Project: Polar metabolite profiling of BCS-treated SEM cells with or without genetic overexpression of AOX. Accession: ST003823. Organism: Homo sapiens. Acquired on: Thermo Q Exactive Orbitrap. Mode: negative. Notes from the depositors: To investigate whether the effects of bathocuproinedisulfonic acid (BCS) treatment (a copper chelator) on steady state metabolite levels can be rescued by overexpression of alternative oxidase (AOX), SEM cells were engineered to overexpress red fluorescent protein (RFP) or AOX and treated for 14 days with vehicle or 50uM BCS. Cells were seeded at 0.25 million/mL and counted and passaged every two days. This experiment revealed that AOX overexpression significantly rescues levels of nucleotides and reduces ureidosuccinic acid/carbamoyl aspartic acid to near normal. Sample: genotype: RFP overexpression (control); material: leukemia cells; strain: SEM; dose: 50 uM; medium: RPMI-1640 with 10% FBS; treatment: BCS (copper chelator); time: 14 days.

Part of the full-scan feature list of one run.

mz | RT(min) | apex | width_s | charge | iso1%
87.009 | 10.16 | 1.2e7 | 4 | 1 | 3
99.009 | 10.16 | 4.4e6 | 24 | - | -
85.029 | 10.16 | 2.8e6 | 15 | 1 | 4
130.023 | 10.16 | 2.0e6 | 21 | 1 | 14
145.014 | 10.16 | 1.7e6 | 30 | - | -
135.030 | 10.19 | 3.4e6 | 6 | - | -
426.022 | 10.21 | 4.2e6 | 13 | 1 | 10
117.019 | 10.21 | 6.2e6 | 12 | - | -
426.956 | 10.21 | 1.6e6 | 19 | - | -
135.030 | 10.26 | 3.2e6 | 5 | - | -
606.075 | 10.26 | 2.3e6 | 11 | 1 | 19
245.971 | 10.31 | 1.5e6 | 12 | - | -
75.009 | 10.41 | 3.1e6 | 9 | - | -
145.014 | 10.41 | 2.1e6 | 17 | 1 | 6
163.025 | 10.44 | 3.9e6 | 11 | - | -
207.015 | 10.44 | 3.4e6 | 11 | 1 | 6
175.025 | 10.46 | 5.1e7 | 15 | 1 | 7
394.965 | 10.46 | 4.0e7 | 3 | 1 | 15
257.981 | 10.46 | 3.9e6 | 3 | 1 | 15
94.981 | 10.46 | 3.8e6 | 173 | - | -
306.985 | 10.46 | 3.4e6 | 3 | 1 | 10
381.981 | 10.62 | 1.5e6 | 12 | - | -
115.004 | 10.69 | 1.9e6 | 8 | - | -
365.036 | 10.69 | 1.9e6 | 20 | 1 | 14
179.056 | 10.72 | 1.8e7 | 11 | - | -
173.009 | 10.72 | 4.9e6 | 21 | - | -
96.970 | 10.74 | 1.7e6 | 26 | - | -
394.966 | 10.76 | 1.6e7 | 3 | 1 | 17
133.014 | 10.77 | 2.4e7 | 12 | 1 | 5
115.004 | 10.77 | 2.5e6 | 8 | - | -
91.022 | 10.95 | 2.2e6 | 18 | 1 | 2
129.019 | 11.00 | 1.6e6 | 20 | - | -
135.030 | 11.05 | 7.1e7 | 18 | 1 | 5
207.015 | 11.05 | 1.5e7 | 17 | - | -
91.022 | 11.05 | 2.2e6 | 6 | - | -
423.023 | 11.08 | 5.8e7 | 12 | 1 | 14
422.027 | 11.08 | 1.4e7 | 11 | - | -
391.032 | 11.08 | 1.6e6 | 3 | 1 | 9
565.049 | 11.15 | 1.5e6 | 11 | - | -
394.965 | 11.17 | 8.5e6 | 3 | 1 | 18
505.988 | 11.17 | 6.0e6 | 13 | - | -
527.957 | 11.18 | 2.0e6 | 12 | 1 | 23
136.033 | 11.23 | 1.5e6 | 14 | - | -
132.030 | 11.30 | 1.5e7 | 11 | - | -
175.036 | 11.30 | 1.4e7 | 11 | 1 | 6
363.038 | 11.30 | 1.5e6 | 17 | 1 | 11
91.022 | 11.46 | 2.2e6 | 37 | - | -
165.041 | 11.76 | 6.1e6 | 15 | 1 | 6
209.030 | 11.76 | 3.0e6 | 14 | - | -
88.988 | 11.76 | 2.8e6 | 5 | - | -
394.965 | 11.87 | 6.1e6 | 4 | 1 | 14
409.043 | 12.02 | 1.7e6 | 12 | 1 | 14
91.022 | 12.07 | 2.2e6 | 32 | - | -
123.999 | 12.10 | 1.5e6 | 11 | - | -
154.014 | 12.12 | 9.3e6 | 12 | 1 | 7
124.016 | 12.12 | 2.3e6 | 8 | - | -
216.015 | 12.15 | 3.2e6 | 14 | - | -
191.020 | 12.25 | 4.0e6 | 14 | 1 | 6
213.982 | 12.30 | 8.2e6 | 17 | 1 | 7
106.996 | 12.30 | 2.7e6 | 6 | - | -
197.987 | 12.40 | 2.7e8 | 17 | 1 | 8
153.997 | 12.40 | 5.3e7 | 17 | - | -
123.999 | 12.40 | 7.6e6 | 15 | - | -
106.996 | 12.40 | 3.9e6 | 11 | - | -
152.989 | 12.43 | 3.4e6 | 15 | - | -
155.000 | 12.43 | 3.4e6 | 17 | - | -
155.993 | 12.43 | 2.4e6 | 17 | - | -
199.991 | 12.43 | 2.0e6 | 15 | - | -
169.992 | 12.45 | 1.6e6 | 32 | 1 | 4
197.994 | 12.45 | 1.6e6 | 18 | - | -
173.009 | 12.56 | 2.9e6 | 12 | 1 | 8
304.079 | 12.58 | 4.3e6 | 9 | 1 | 10
129.019 | 12.58 | 3.3e6 | 15 | - | -
94.981 | 12.61 | 2.7e6 | 127 | - | -
91.022 | 12.68 | 2.3e6 | 35 | - | -
198.004 | 12.86 | 3.8e6 | 54 | 1 | 8
116.983 | 12.86 | 2.3e6 | 19 | 1 | 3
172.025 | 12.89 | 1.6e6 | 25 | - | -
216.015 | 12.92 | 5.8e6 | 23 | - | -
91.022 | 13.04 | 2.0e6 | 23 | - | -
91.022 | 13.59 | 2.0e6 | 8 | - | -
320.062 | 13.79 | 2.1e6 | 9 | 1 | 12
91.022 | 13.90 | 1.9e6 | 16 | - | -
91.022 | 14.16 | 1.9e6 | 19 | - | -
173.104 | 14.21 | 2.0e6 | 18 | - | -
91.022 | 14.41 | 1.8e6 | 8 | - | -
94.981 | 14.52 | 2.2e6 | 12 | - | -
91.022 | 14.88 | 2.0e6 | 11 | - | -
410.960 | 15.34 | 2.0e7 | 17 | 1 | 17
94.981 | 15.45 | 2.4e6 | 59 | - | -
91.022 | 15.47 | 2.2e6 | 14 | - | -
94.981 | 15.73 | 2.1e6 | 8 | - | -
91.022 | 15.81 | 1.9e6 | 19 | - | -
94.981 | 15.84 | 2.1e6 | 6 | - | -
94.981 | 15.94 | 2.1e6 | 19 | - | -
91.022 | 15.94 | 1.8e6 | 9 | - | -
94.981 | 16.33 | 2.1e6 | 16 | - | -
91.022 | 16.33 | 1.7e6 | 12 | - | -
94.981 | 16.54 | 2.1e6 | 20 | - | -
91.022 | 16.77 | 1.8e6 | 17 | - | -
91.022 | 16.90 | 1.6e6 | 6 | - | -
91.022 | 17.08 | 1.8e6 | 6 | - | -
94.981 | 17.14 | 2.0e6 | 25 | - | -
91.022 | 17.27 | 1.8e6 | 22 | - | -
394.965 | 17.50 | 3.4e6 | 28 | - | -
91.022 | 17.73 | 1.7e6 | 16 | - | -
94.981 | 17.89 | 2.2e6 | 46 | - | -
184.968 | 18.03 | 1.7e6 | 37 | - | -
294.904 | 18.06 | 4.6e7 | 25 | - | -
334.896 | 18.06 | 4.5e7 | 25 | - | -
824.729 | 18.06 | 9.2e6 | 21 | 1 | 13
665.780 | 18.06 | 3.6e6 | 18 | 1 | 11
270.942 | 18.06 | 2.8e6 | 28 | - | -
791.744 | 18.06 | 2.7e6 | 19 | 1 | 14
400.868 | 18.08 | 4.8e7 | 23 | - | -
367.882 | 18.08 | 1.4e7 | 22 | 1 | 6
188.939 | 18.08 | 3.7e7 | 29 | - | -
930.694 | 18.08 | 4.8e6 | 21 | - | -
771.748 | 18.08 | 2.9e6 | 18 | 1 | 13
376.907 | 18.08 | 2.2e6 | 25 | - | -
416.899 | 18.08 | 1.9e6 | 22 | - | -
229.935 | 18.08 | 1.8e6 | 26 | - | -
295.907 | 18.08 | 1.6e6 | 25 | - | -
632.795 | 18.10 | 3.4e6 | 18 | - | -
685.779 | 18.10 | 3.1e6 | 18 | - | -
310.935 | 18.10 | 2.5e6 | 26 | - | -
652.791 | 18.10 | 1.9e6 | 22 | - | -
166.957 | 18.11 | 1.1e7 | 32 | - | -
100.985 | 18.11 | 1.0e7 | 37 | - | -
718.764 | 18.11 | 6.1e6 | 21 | - | -
140.978 | 18.11 | 2.4e6 | 34 | - | -
145.984 | 18.11 | 1.9e6 | 31 | - | -
228.932 | 18.13 | 7.2e7 | 27 | - | -
162.960 | 18.13 | 6.0e7 | 29 | 1 | 1
440.860 | 18.13 | 2.2e7 | 25 | - | -
347.886 | 18.13 | 1.7e7 | 22 | - | -
506.832 | 18.13 | 1.4e7 | 22 | 1 | 7
612.799 | 18.13 | 1.4e7 | 22 | - | -
546.824 | 18.13 | 8.5e6 | 22 | 1 | 6
738.760 | 18.13 | 2.9e6 | 21 | 1 | 12
204.971 | 18.13 | 2.7e6 | 31 | - | -
401.871 | 18.13 | 2.5e6 | 23 | - | -
206.950 | 18.13 | 2.2e6 | 31 | - | -
312.914 | 18.13 | 2.1e6 | 25 | - | -
844.728 | 18.13 | 2.1e6 | 18 | - | -
335.900 | 18.13 | 1.7e6 | 25 | - | -
268.924 | 18.15 | 1.3e7 | 26 | - | -
559.815 | 18.15 | 3.3e6 | 19 | - | -
348.388 | 18.15 | 1.5e6 | 21 | - | -
122.967 | 18.15 | 3.3e7 | 32 | - | -
94.981 | 18.37 | 2.3e6 | 91 | - | -
244.906 | 18.50 | 2.7e6 | 11 | 1 | 3
310.878 | 18.50 | 2.1e6 | 9 | - | -
91.022 | 18.53 | 2.1e6 | 52 | - | -
204.913 | 18.55 | 3.6e6 | 14 | 1 | 3
138.941 | 18.58 | 2.2e6 | 17 | 1 | 1
220.887 | 18.63 | 3.1e6 | 15 | 1 | 2
160.949 | 18.71 | 1.6e6 | 25 | - | -
236.861 | 18.75 | 2.4e6 | 17 | - | -
116.959 | 18.76 | 5.2e6 | 25 | - | -
72.970 | 18.76 | 1.6e6 | 25 | - | -
91.022 | 18.97 | 1.8e6 | 5 | - | -
91.022 | 19.41 | 1.8e6 | 44 | - | -
